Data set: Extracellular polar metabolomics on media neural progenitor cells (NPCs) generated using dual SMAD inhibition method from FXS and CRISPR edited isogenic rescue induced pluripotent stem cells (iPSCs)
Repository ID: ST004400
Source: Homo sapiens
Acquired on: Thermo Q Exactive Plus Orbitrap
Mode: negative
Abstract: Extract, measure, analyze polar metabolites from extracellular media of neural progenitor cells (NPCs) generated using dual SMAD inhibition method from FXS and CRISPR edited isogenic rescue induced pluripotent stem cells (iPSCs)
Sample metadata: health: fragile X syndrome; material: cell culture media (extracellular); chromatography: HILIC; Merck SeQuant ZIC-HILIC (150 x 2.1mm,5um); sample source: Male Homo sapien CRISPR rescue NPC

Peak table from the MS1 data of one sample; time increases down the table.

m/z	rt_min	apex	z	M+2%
133.059	11.07	8.1e4	-	-
195.905	11.07	6.9e4	-	-
295.888	11.07	6.4e4	-	-
109.941	11.07	6.1e4	-	-
203.093	11.07	5.8e4	-	-
198.954	11.07	5.5e4	-	-
133.051	11.10	3.7e5	-	-
94.003	11.10	1.2e5	-	-
139.039	11.10	7.4e4	-	-
150.041	11.10	5.9e4	-	-
153.030	11.10	5.7e4	-	-
342.113	11.12	7.7e4	-	-
165.066	11.12	6.7e4	-	-
220.101	11.12	6.5e4	-	-
281.108	11.12	6.0e4	-	-
72.992	11.12	5.9e4	-	-
122.071	11.12	5.5e4	-	-
94.949	11.15	7.5e4	-	-
102.027	11.15	5.9e4	-	-
293.891	11.17	4.2e5	-	-
263.041	11.17	7.0e4	-	-
212.937	11.17	6.7e4	-	-
132.037	11.17	6.0e4	-	-
172.949	11.19	1.6e5	-	-
172.951	11.19	1.5e5	-	-
116.024	11.19	1.1e5	-	-
372.866	11.19	9.7e4	-	-
149.035	11.19	6.2e4	-	-
91.029	11.22	4.9e5	-	-
199.062	11.22	1.2e5	-	-
213.089	11.22	1.1e5	-	-
196.062	11.22	1.0e5	-	-
156.056	11.22	9.8e4	-	-
161.082	11.22	9.2e4	-	-
200.057	11.22	8.8e4	-	-
200.093	11.22	8.2e4	-	-
204.088	11.22	8.1e4	-	-
191.093	11.22	7.6e4	-	-
140.046	11.22	7.6e4	-	-
132.019	11.22	7.4e4	-	-
169.051	11.22	7.3e4	-	-
158.071	11.22	6.8e4	-	-
203.093	11.22	6.5e4	-	-
155.035	11.22	5.8e4	-	-
118.003	11.22	5.6e4	-	-
312.899	11.24	2.1e5	-	-
119.024	11.24	1.8e5	-	-
172.969	11.24	1.5e5	-	-
214.073	11.24	1.4e5	-	-
191.057	11.24	9.2e4	-	-
158.035	11.24	9.1e4	-	-
213.078	11.24	8.7e4	-	-
133.059	11.24	7.7e4	-	-
252.930	11.24	6.8e4	-	-
96.044	11.24	5.6e4	-	-
370.869	11.27	4.8e5	-	-
294.888	11.27	3.2e5	-	-
311.902	11.27	3.1e5	-	-
148.014	11.27	8.8e4	-	-
136.039	11.27	7.9e4	-	-
103.998	11.27	6.6e4	-	-
136.935	11.27	6.5e4	-	-
170.081	11.27	6.4e4	-	-
150.055	11.27	6.1e4	-	-
162.030	11.27	5.8e4	-	-
268.908	11.27	5.5e4	-	-
371.869	11.31	1.2e5	-	-
94.992	11.34	3.4e5	-	-
172.969	11.34	1.3e5	-	-
234.928	11.34	8.6e4	-	-
138.055	11.34	5.7e4	-	-
183.067	11.36	1.2e5	-	-
175.954	11.36	1.1e5	-	-
191.093	11.36	9.9e4	-	-
212.093	11.36	9.8e4	-	-
211.073	11.36	8.0e4	-	-
258.921	11.36	6.6e4	-	-
91.029	11.39	6.0e5	-	-
194.939	11.39	3.7e5	-	-
74.992	11.39	2.3e5	-	-
134.972	11.41	1.4e5	-	-
118.050	11.41	8.6e4	-	-
232.937	11.41	7.6e4	-	-
156.954	11.41	7.5e4	-	-
234.933	11.41	7.4e4	-	-
134.959	11.43	9.0e4	-	-
180.957	11.43	6.9e4	-	-
120.995	11.43	5.8e4	-	-
131.081	11.48	1.7e5	-	-
92.974	11.48	6.6e4	-	-
172.949	11.51	1.4e5	-	-
103.998	11.53	5.5e4	-	-
172.950	11.56	1.3e5	-	-
124.006	11.58	1.0e5	-	-
94.970	11.58	8.7e4	-	-
94.950	11.58	8.0e4	-	-
133.051	11.60	4.5e5	-	-
288.909	11.60	2.1e5	-	-
188.093	11.60	6.3e4	-	-
120.971	11.60	5.9e4	-	-
136.014	11.60	5.5e4	-	-
172.965	11.63	1.4e5	-	-
172.969	11.63	1.3e5	-	-
162.959	11.63	8.6e4	-	-
173.960	11.63	6.4e4	-	-
171.067	11.70	5.7e5	-	-
133.051	11.70	5.4e5	-	-
105.045	11.70	4.9e5	-	-
190.073	11.70	2.4e5	-	-
146.071	11.70	2.3e5	-	-
116.024	11.70	2.2e5	-	-
210.078	11.70	1.7e5	-	-
108.055	11.70	1.6e5	-	-
172.950	11.70	1.5e5	-	-
96.055	11.70	1.4e5	-	-
89.013	11.70	1.4e5	-	-
156.056	11.70	1.2e5	-	-
191.093	11.70	1.1e5	-	-
147.029	11.70	1.1e5	-	-
204.088	11.70	1.1e5	-	-
199.062	11.70	1.1e5	-	-
165.077	11.70	1.0e5	-	-
203.057	11.70	9.8e4	-	-
241.084	11.70	8.8e4	-	-
158.071	11.70	8.8e4	-	-
149.035	11.70	8.1e4	-	-
239.105	11.70	8.1e4	-	-
98.035	11.70	7.9e4	-	-
172.051	11.70	7.8e4	-	-
170.046	11.70	7.5e4	-	-
190.062	11.70	7.2e4	-	-
242.104	11.70	7.1e4	-	-
182.046	11.70	6.9e4	-	-
100.003	11.70	6.5e4	-	-
132.038	11.70	6.5e4	-	-
227.105	11.70	6.4e4	-	-
192.077	11.70	6.3e4	-	-
224.094	11.70	6.0e4	-	-
108.032	11.70	5.7e4	-	-
117.045	11.70	5.6e4	-	-
225.089	11.70	1.3e5	-	-
155.035	11.72	1.0e5	-	-
137.046	11.72	8.9e4	-	-
104.024	11.72	7.8e4	-	-
79.029	11.72	7.1e4	-	-
84.019	11.72	6.8e4	-	-
228.915	11.72	6.2e4	-	-
94.040	11.72	5.9e4	-	-
220.083	11.72	5.8e4	-	-
246.099	11.72	5.6e4	-	-
172.969	11.75	1.3e5	-	-
152.970	11.75	6.6e4	-	-
170.082	11.75	6.2e4	-	-
97.003	11.75	6.1e4	-	-
92.974	11.75	5.9e4	-	-
94.992	11.77	3.2e5	-	-
238.870	11.82	4.0e5	-	-
314.848	11.82	5.8e4	-	-
96.044	11.82	5.5e4	-	-
242.873	11.83	1.8e5	-	-
316.848	11.83	1.1e5	-	-
240.871	11.84	5.1e5	-	-
237.871	11.84	3.2e5	-	-
234.872	11.84	3.1e5	-	-
236.870	11.84	1.9e5	-	-
239.871	11.84	1.9e5	-	-
318.848	11.84	1.4e5	-	-
312.850	11.84	9.8e4	-	-
184.937	11.84	8.1e4	-	-
173.960	11.84	5.6e4	-	-
153.030	11.84	5.5e4	-	-
315.849	11.85	1.0e5	-	-
133.051	11.87	4.7e5	-	-
94.976	11.87	1.6e5	-	-
94.970	11.87	8.1e4	-	-
320.851	11.87	6.5e4	-	-
317.849	11.87	5.8e4	-	-
386.034	11.89	6.0e4	-	-
94.986	11.89	5.8e4	-	-
95.983	11.89	5.8e4	-	-
150.937	11.89	5.4e4	-	-
94.991	11.92	4.0e5	-	-
172.969	11.92	1.3e5	-	-
172.963	11.92	1.2e5	-	-
253.084	11.92	5.5e4	-	-
91.039	11.92	5.4e4	-	-
132.037	11.94	5.4e4	-	-
71.012	11.97	2.2e5	-	-
95.012	11.97	9.8e4	-	-
154.050	11.97	5.4e4	-	-
133.051	11.99	3.5e5	-	-
94.970	11.99	5.6e4	-	-
134.017	12.01	7.6e4	-	-
111.044	12.06	5.7e4	-	-
114.027	12.09	6.5e4	-	-
274.880	12.09	6.3e4	-	-
155.045	12.11	5.6e4	-	-
120.971	12.11	5.4e4	-	-
230.105	12.13	9.9e4	-	-
94.992	12.16	4.0e5	-	-
